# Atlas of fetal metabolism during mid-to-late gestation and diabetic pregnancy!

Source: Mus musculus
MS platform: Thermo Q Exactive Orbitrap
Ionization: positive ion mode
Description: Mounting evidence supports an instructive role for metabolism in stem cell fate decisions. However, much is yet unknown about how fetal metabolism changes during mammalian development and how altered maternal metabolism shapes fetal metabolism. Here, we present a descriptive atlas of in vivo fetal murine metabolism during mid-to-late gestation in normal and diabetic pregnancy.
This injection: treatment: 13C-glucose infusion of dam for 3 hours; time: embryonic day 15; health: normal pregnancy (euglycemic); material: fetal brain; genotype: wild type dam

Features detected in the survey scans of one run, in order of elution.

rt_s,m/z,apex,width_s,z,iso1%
922,268.190,4.5e3,109,-,-
925,212.009,2.4e4,32,-,-
925,221.017,1.3e4,299,-,-
925,194.098,7.2e3,218,-,-
925,135.080,4.3e3,99,-,-
925,304.936,4.2e3,28,-,-
929,138.066,4.0e3,21,-,-
929,300.201,3.8e3,18,-,-
929,245.149,3.8e3,60,-,-
933,212.178,6.1e4,32,-,-
933,257.151,2.0e4,129,-,-
933,212.081,2.0e4,49,-,-
933,213.064,3.7e3,18,-,-
936,334.960,5.2e3,143,-,-
936,312.999,4.6e3,106,-,-
936,103.123,3.9e3,39,-,-
936,321.912,3.7e3,32,-,-
940,157.086,5.1e3,269,-,-
940,73.065,4.3e3,21,-,-
943,403.937,8.2e3,200,-,-
943,118.100,6.5e3,53,-,-
946,223.980,5.7e3,154,-,-
950,201.123,5.5e3,262,-,-
950,120.102,5.1e3,53,-,-
950,198.016,4.9e3,77,-,-
950,118.091,4.5e3,45,-,-
950,376.936,3.8e3,35,-,-
950,275.956,3.8e3,42,-,-
953,212.129,5.5e4,42,-,-
953,261.120,3.6e4,307,-,-
953,284.196,1.3e4,224,-,-
953,104.082,6.0e3,53,-,-
953,171.053,5.4e3,31,-,-
953,377.925,4.6e3,45,-,-
953,314.178,4.0e3,35,-,-
957,346.981,3.8e4,193,-,-
957,452.880,1.3e4,262,-,-
957,419.914,5.7e3,165,-,-
957,367.910,4.7e3,91,-,-
961,212.011,5.0e4,42,-,-
961,378.900,2.1e4,228,-,-
961,373.944,1.8e4,193,-,-
961,437.924,1.0e4,189,-,-
961,541.042,5.2e3,129,-,-
961,201.159,5.1e3,170,-,-
961,348.978,4.6e3,63,-,-
961,245.019,4.5e3,77,-,-
961,143.070,4.4e3,84,-,-
961,179.010,4.3e3,112,-,-
961,356.005,4.3e3,21,-,-
961,313.933,4.2e3,88,-,-
961,335.944,4.2e3,31,-,-
964,351.936,4.1e4,221,1,14
964,209.069,3.7e4,245,-,-
964,370.981,1.9e4,207,-,-
964,256.983,1.0e4,189,-,-
964,352.971,7.2e3,221,-,-
964,169.047,6.2e3,210,-,-
964,200.201,5.6e3,94,-,-
964,347.965,5.0e3,63,-,-
964,445.054,5.0e3,45,-,-
964,458.884,4.4e3,31,-,-
964,220.132,4.3e3,49,-,-
964,178.903,4.0e3,35,-,-
964,298.959,3.9e3,60,-,-
967,212.177,6.2e4,87,1,6
967,212.138,1.4e4,91,-,-
967,202.068,1.2e4,269,-,-
967,347.980,6.2e3,161,-,-
967,271.226,4.9e3,70,-,-
967,161.999,4.7e3,60,-,-
967,202.918,4.3e3,14,-,-
967,375.902,4.2e3,49,-,-
971,432.886,9.9e3,255,-,-
974,297.959,3.4e4,259,-,-
974,375.936,2.8e4,259,-,-
974,251.978,2.4e4,232,-,-
974,233.967,1.5e4,203,-,-
974,212.118,1.1e4,31,-,-
974,379.899,5.0e3,134,-,-
974,289.933,4.7e3,94,-,-
974,226.107,4.7e3,207,-,-
974,508.002,4.5e3,28,-,-
974,415.915,4.5e3,35,-,-
974,262.124,4.4e3,105,-,-
978,311.944,1.0e4,189,-,-
978,280.983,9.7e3,255,-,-
978,257.967,8.0e3,228,-,-
981,269.004,1.2e4,182,-,-
981,275.977,7.3e3,249,-,-
981,169.086,4.4e3,141,-,-
981,390.876,4.3e3,76,-,-
981,288.195,4.3e3,66,-,-
981,118.091,4.2e3,21,-,-
981,375.924,3.8e3,45,-,-
985,294.025,9.3e3,203,-,-
985,419.892,5.1e3,38,-,-
988,212.114,1.3e4,24,-,-
988,277.957,1.2e4,196,-,-
988,240.048,9.3e3,224,-,-
988,545.998,8.5e3,211,-,-
988,226.179,4.4e3,122,-,-
988,298.959,4.0e3,59,-,-
992,453.902,8.8e3,182,-,-
992,197.009,8.6e3,283,-,-
992,118.073,6.0e3,104,-,-
995,154.086,4.7e3,193,-,-
995,355.945,4.5e3,90,-,-
995,268.190,4.1e3,70,-,-
999,89.108,1.4e5,328,-,-
999,212.011,5.1e4,24,-,-
999,274.993,3.1e4,245,-,-
999,212.053,2.0e4,63,-,-
999,180.003,6.8e3,164,-,-
999,104.082,5.1e3,52,-,-
999,245.149,4.9e3,45,-,-
999,118.091,4.5e3,27,-,-
999,268.103,4.4e3,105,-,-
999,161.092,4.0e3,76,-,-
999,112.076,3.9e3,31,-,-
999,206.139,3.7e3,56,-,-
1002,212.126,4.8e4,52,-,-
1002,250.994,3.2e4,214,-,-
1002,247.982,8.6e3,206,-,-
1002,450.009,5.9e3,147,-,-
1002,316.990,5.7e3,143,-,-
1002,337.940,5.7e3,171,-,-
1002,232.117,4.8e3,136,-,-
1002,203.993,4.5e3,34,-,-
1002,174.149,4.0e3,83,-,-
1002,251.993,3.9e3,28,-,-
1006,197.017,7.1e4,228,-,-
1006,384.220,4.5e3,66,-,-
1006,185.153,3.9e3,24,-,-
1006,347.965,3.8e3,24,-,-
1006,348.978,3.7e3,17,-,-
1009,325.960,5.4e3,147,-,-
1009,196.118,4.8e3,76,-,-
1009,138.070,4.3e3,66,-,-
1013,198.001,3.5e4,245,-,-
1013,156.002,6.9e3,175,-,-
1013,189.123,5.3e3,125,-,-
1013,103.087,4.8e3,21,-,-
1013,84.045,4.4e3,114,-,-
1013,352.920,4.1e3,56,-,-
1016,212.014,4.6e4,21,1,8
1016,300.922,1.1e4,207,-,-
1016,216.048,1.0e4,221,-,-
1016,155.990,6.0e3,192,-,-
1016,123.007,4.7e3,80,-,-
1016,170.093,4.5e3,80,-,-
1016,153.050,4.1e3,111,-,-
1016,286.201,3.6e3,31,-,-
1019,260.997,4.9e3,154,-,-
1019,82.014,4.2e3,38,-,-
1019,299.305,4.1e3,66,-,-
1023,174.001,1.9e4,200,-,-
1023,360.901,4.2e3,35,-,-
1026,212.059,5.1e4,69,-,-
1026,274.943,1.5e4,224,-,-
1026,223.986,5.7e3,94,-,-
1026,245.019,5.5e3,73,-,-
1026,110.071,4.5e3,59,-,-
1026,118.091,4.4e3,42,-,-
1030,143.039,1.6e5,276,1,5
1030,273.959,5.1e4,207,-,-
1030,212.086,4.9e4,149,-,-
1030,257.152,2.4e4,132,-,-
1030,173.017,1.8e4,196,-,-
1030,156.990,7.7e3,189,-,-
1030,359.921,7.7e3,237,-,-
1030,199.980,7.0e3,196,-,-
1030,321.912,5.9e3,104,-,-
1030,202.918,5.3e3,52,-,-
1030,183.098,4.9e3,73,-,-
1030,199.014,4.5e3,111,-,-
1030,218.936,3.9e3,28,-,-
1033,212.069,1.1e4,35,-,-
1033,538.838,7.8e3,179,-,-
1033,171.993,6.7e3,87,-,-
1033,127.075,3.7e3,21,-,-
1037,199.996,1.1e4,203,-,-
1037,437.898,7.2e3,217,-,-
1037,215.973,7.1e3,196,-,-
1037,261.945,4.8e3,90,-,-
1037,271.226,4.5e3,90,-,-
1037,195.977,4.1e3,80,-,-
1040,374.902,2.9e4,207,1,16
1040,212.054,1.3e4,52,-,-
1040,212.138,1.3e4,65,-,-
1040,95.040,6.0e3,146,-,-
1040,462.882,5.2e3,28,-,-
1040,143.070,4.0e3,31,-,-
1044,418.892,2.6e4,203,-,-
1044,212.115,1.1e4,35,-,-
1044,438.839,8.6e3,175,-,-
1044,204.159,4.1e3,35,-,-
1047,356.005,5.3e3,80,-,-
1047,122.970,5.2e3,111,-,-
1047,198.016,4.2e3,21,-,-
